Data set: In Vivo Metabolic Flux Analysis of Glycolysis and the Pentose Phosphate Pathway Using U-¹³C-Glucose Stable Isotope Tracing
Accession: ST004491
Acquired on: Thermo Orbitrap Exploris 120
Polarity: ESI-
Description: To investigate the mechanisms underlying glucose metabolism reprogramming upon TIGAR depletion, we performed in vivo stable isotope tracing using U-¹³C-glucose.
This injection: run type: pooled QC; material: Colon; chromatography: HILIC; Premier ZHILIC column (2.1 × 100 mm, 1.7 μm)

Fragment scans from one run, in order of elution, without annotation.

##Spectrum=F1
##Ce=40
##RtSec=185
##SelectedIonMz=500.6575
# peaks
56.0589 = 25
78.9592 = 114
89.0383 = 28
134.0472 = 42
137.0590 = 28
140.8482 = 27
201.0713 = 445
202.0788 = 992
203.0256 = 29
203.0519 = 35
203.0868 = 999
259.7690 = 29
304.1384 = 27
409.9528 = 26
432.2672 = 27

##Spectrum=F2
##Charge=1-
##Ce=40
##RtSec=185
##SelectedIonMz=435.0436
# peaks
59.0139 = 31
67.0985 = 24
77.0491 = 30
171.1843 = 28
201.0281 = 27
201.0717 = 337
201.2317 = 28
202.0788 = 999
203.0868 = 925
225.7925 = 27
278.8847 = 26
306.2821 = 28
308.0519 = 24

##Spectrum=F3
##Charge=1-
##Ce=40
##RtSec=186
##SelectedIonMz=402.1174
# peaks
142.0509 = 43
180.0210 = 27
201.0715 = 330
202.0788 = 999
203.0870 = 902

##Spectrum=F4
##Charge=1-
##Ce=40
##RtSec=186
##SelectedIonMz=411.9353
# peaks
59.0138 = 126
78.9590 = 29
124.0026 = 28
157.0626 = 24
166.0833 = 28
201.0714 = 344
202.0788 = 999
203.0868 = 782
235.9752 = 50

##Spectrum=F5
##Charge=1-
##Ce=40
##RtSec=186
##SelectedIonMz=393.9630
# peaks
53.9240 = 28
59.0140 = 122
151.9719 = 26
201.0709 = 328
202.0542 = 38
202.0788 = 999
203.0868 = 918
217.0036 = 142
328.3540 = 28

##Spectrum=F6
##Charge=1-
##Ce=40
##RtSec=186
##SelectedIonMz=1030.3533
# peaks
63.9110 = 28
143.1432 = 26
156.0799 = 27
159.8457 = 28
201.0712 = 354
202.0788 = 999
203.0869 = 998
266.9850 = 26
397.1922 = 30
641.8777 = 31

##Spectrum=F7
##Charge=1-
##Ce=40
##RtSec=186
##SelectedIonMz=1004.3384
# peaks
135.8900 = 28
201.0227 = 29
201.0717 = 333
202.0788 = 999
203.0868 = 939
444.7485 = 28

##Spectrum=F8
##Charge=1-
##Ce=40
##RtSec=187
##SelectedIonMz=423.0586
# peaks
57.0163 = 29
59.0141 = 37
63.9714 = 34
64.0930 = 27
201.0715 = 367
202.0788 = 979
203.0866 = 999
265.0269 = 33
335.7028 = 32

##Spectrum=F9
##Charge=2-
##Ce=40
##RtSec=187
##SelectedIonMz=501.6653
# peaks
61.9896 = 24
78.9592 = 434
96.9700 = 49
134.0478 = 147
158.9261 = 38
201.0716 = 401
202.0542 = 43
202.0788 = 999
203.0872 = 858
257.4314 = 29
309.7180 = 30
345.8435 = 26

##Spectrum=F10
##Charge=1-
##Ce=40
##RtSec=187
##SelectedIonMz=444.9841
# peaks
95.8629 = 29
134.0476 = 42
144.9999 = 29
201.0715 = 325
202.0788 = 999
203.0865 = 817
301.8322 = 24
313.1167 = 27
354.7166 = 28
444.9879 = 51

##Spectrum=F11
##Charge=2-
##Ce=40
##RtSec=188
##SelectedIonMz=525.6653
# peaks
51.3590 = 24
53.6440 = 28
57.6211 = 34
76.5259 = 32
78.9591 = 170
134.0476 = 56
201.0261 = 39
201.0717 = 326
202.0788 = 999
203.0871 = 814
435.4107 = 32
538.2910 = 31
546.1208 = 29

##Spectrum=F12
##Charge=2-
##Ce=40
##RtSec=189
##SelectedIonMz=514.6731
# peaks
78.9591 = 383
92.6367 = 28
96.9699 = 53
134.0477 = 130
158.9254 = 31
201.0713 = 354
202.0788 = 999
203.0867 = 821
250.7394 = 29
382.5480 = 34
418.7927 = 27
575.4783 = 31

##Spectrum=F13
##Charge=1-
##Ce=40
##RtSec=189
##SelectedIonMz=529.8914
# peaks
85.9032 = 29
142.0688 = 30
201.0260 = 51
201.0717 = 369
202.0788 = 999
203.0871 = 919
301.7321 = 27
488.8805 = 39

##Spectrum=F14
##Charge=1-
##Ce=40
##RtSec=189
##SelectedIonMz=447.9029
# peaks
201.0245 = 42
201.0719 = 410
201.0938 = 34
202.0543 = 45
202.0788 = 999
203.0870 = 938
346.8715 = 44

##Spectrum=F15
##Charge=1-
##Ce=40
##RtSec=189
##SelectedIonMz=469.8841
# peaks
201.0255 = 42
201.0499 = 38
201.0715 = 361
202.0788 = 999
202.1035 = 33
202.9774 = 20
203.0868 = 887
346.8698 = 33

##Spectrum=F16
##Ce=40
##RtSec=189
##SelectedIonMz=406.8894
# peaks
68.9365 = 21
80.9656 = 32
201.0249 = 51
201.0717 = 351
202.0788 = 999
203.0528 = 25
203.0869 = 947
287.8449 = 22
336.0985 = 24

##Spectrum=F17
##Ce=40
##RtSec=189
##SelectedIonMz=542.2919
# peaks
64.9275 = 22
201.0255 = 51
201.0716 = 329
202.0538 = 26
202.0788 = 984
202.1036 = 34
203.0528 = 26
203.0869 = 999
236.2424 = 21
542.2947 = 88

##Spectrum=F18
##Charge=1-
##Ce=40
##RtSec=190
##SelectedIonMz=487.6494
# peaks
59.0139 = 21
78.9593 = 56
178.2139 = 21
201.0262 = 57
201.0715 = 320
202.0535 = 38
202.0788 = 999
203.0869 = 938

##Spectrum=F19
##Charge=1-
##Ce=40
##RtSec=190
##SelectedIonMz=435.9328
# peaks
201.0251 = 43
201.0713 = 379
202.0540 = 40
202.0788 = 999
203.0520 = 23
203.0870 = 919
211.9197 = 22
269.9103 = 27
311.9208 = 28
353.9298 = 43

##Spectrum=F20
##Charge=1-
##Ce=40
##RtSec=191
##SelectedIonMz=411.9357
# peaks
59.0138 = 128
201.0716 = 326
202.0788 = 999
202.1035 = 31
203.0867 = 962
219.0824 = 24
235.9745 = 57

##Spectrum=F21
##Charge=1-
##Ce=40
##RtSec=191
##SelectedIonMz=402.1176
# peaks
89.8926 = 20
114.0566 = 23
142.0513 = 26
201.0265 = 43
201.0715 = 357
202.0274 = 24
202.0788 = 999
203.0219 = 22
203.0870 = 933

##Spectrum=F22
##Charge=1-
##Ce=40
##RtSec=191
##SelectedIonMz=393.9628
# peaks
59.0139 = 110
174.9929 = 24
201.0712 = 368
202.0538 = 28
202.0788 = 999
203.0870 = 875
217.0031 = 95

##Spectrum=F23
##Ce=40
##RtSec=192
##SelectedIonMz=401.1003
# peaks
91.9470 = 27
114.0561 = 609
170.9745 = 74
172.9892 = 96
188.9845 = 47
201.0246 = 29
201.0719 = 321
202.0788 = 999
203.0867 = 892
218.8370 = 34
284.0195 = 36
286.0385 = 92
302.0325 = 37
304.0471 = 291
401.0996 = 97

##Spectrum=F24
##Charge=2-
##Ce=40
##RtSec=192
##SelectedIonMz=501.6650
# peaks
57.2183 = 26
70.3880 = 26
77.5259 = 25
78.9592 = 304
134.0475 = 110
158.9250 = 44
181.0715 = 27
198.0045 = 24
201.0225 = 29
201.0717 = 294
202.0788 = 999
203.0871 = 818
227.5738 = 26
266.9480 = 27
294.7950 = 29

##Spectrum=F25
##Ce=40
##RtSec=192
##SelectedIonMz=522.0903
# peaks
63.9716 = 29
78.9590 = 142
145.9427 = 49
158.9251 = 208
201.0264 = 39
201.0713 = 364
202.0788 = 999
203.0866 = 942
258.9908 = 134
424.0110 = 47

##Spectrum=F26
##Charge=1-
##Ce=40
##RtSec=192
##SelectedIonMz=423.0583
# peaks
112.9879 = 64
123.8292 = 32
161.0010 = 32
201.0259 = 36
201.0713 = 398
202.0788 = 999
203.0871 = 940
374.3943 = 36

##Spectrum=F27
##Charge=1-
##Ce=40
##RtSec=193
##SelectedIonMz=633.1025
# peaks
74.9689 = 31
114.0564 = 78
201.0274 = 31
201.0713 = 405
202.0788 = 999
203.0868 = 899
221.1077 = 34
271.7542 = 29
304.0462 = 41
346.0602 = 62
401.1022 = 61
536.0179 = 33
565.9377 = 26

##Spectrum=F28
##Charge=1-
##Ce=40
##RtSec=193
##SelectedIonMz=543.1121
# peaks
59.0140 = 39
83.9257 = 31
114.0561 = 190
201.0276 = 36
201.0712 = 447
202.0788 = 999
203.0869 = 953
256.0681 = 100
311.1113 = 98
525.5885 = 33

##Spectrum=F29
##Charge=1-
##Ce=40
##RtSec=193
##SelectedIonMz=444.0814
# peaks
96.9599 = 159
165.0336 = 40
201.0268 = 37
201.0715 = 345
202.0788 = 999
203.0868 = 818
238.8128 = 35
241.0021 = 53
291.8271 = 27
409.8617 = 30
444.0821 = 228

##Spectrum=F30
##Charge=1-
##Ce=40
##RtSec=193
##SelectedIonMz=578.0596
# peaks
189.9833 = 37
201.0246 = 45
201.0715 = 360
202.0788 = 999
203.0866 = 833
219.7511 = 30
246.1831 = 30
304.0469 = 36

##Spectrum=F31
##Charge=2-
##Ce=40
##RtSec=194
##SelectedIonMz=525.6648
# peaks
64.7949 = 28
66.7975 = 31
78.9591 = 159
82.7126 = 34
85.8829 = 30
100.9233 = 28
134.0472 = 29
169.1082 = 33
201.0708 = 402
201.3514 = 32
202.0788 = 999
202.9146 = 30
203.0869 = 992
365.7205 = 34
538.4327 = 37
640.2896 = 33
761.1155 = 29
923.3191 = 35

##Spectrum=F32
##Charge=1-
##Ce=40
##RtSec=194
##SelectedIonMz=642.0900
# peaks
51.0089 = 28
51.9957 = 29
126.8422 = 29
201.0718 = 280
202.0788 = 999
203.0869 = 924
204.9130 = 27
463.1352 = 36
543.4372 = 28

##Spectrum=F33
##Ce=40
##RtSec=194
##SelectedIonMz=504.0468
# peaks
114.0561 = 59
201.0233 = 44
201.0718 = 359
202.0788 = 999
202.1028 = 44
203.0870 = 922
269.0919 = 31
272.0456 = 107

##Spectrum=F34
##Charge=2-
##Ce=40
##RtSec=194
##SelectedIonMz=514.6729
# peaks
78.9590 = 180
97.9394 = 22
134.0473 = 59
158.9251 = 21
201.0253 = 41
201.0713 = 304
202.0535 = 27
202.0788 = 999
202.1036 = 33
203.0521 = 25
203.0867 = 914

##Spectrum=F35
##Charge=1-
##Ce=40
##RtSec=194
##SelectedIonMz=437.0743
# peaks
166.2146 = 20
201.0253 = 22
201.0711 = 346
202.0258 = 22
202.0788 = 999
202.1035 = 27
203.0511 = 29
203.0869 = 848

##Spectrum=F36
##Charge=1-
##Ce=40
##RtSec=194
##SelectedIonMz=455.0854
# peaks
59.0422 = 21
84.0126 = 23
201.0244 = 34
201.0712 = 356
202.0540 = 43
202.0788 = 999
202.1036 = 27
203.0872 = 920
219.0821 = 22
265.8212 = 21

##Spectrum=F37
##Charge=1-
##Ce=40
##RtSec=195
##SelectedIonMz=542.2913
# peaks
201.0241 = 43
201.0712 = 373
202.0788 = 999
202.1033 = 40
203.0869 = 872
215.1149 = 20
421.1412 = 22
542.2916 = 70

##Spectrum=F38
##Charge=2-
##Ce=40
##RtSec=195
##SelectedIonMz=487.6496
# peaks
78.9592 = 81
134.0475 = 40
149.9236 = 27
173.3130 = 24
180.2538 = 25
201.0264 = 55
201.0716 = 383
202.0788 = 999
203.0222 = 21
203.0505 = 22
203.0868 = 904
302.0003 = 21
325.6720 = 22
403.1132 = 23
752.9760 = 23

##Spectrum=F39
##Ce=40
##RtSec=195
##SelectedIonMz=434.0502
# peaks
59.0140 = 34
193.8017 = 21
201.0255 = 41
201.0714 = 314
202.0291 = 26
202.0788 = 999
203.0868 = 908
219.0808 = 20
392.0406 = 38

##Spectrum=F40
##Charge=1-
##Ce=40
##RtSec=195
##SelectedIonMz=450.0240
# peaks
201.0714 = 361
202.0788 = 999
202.1033 = 37
203.0866 = 969
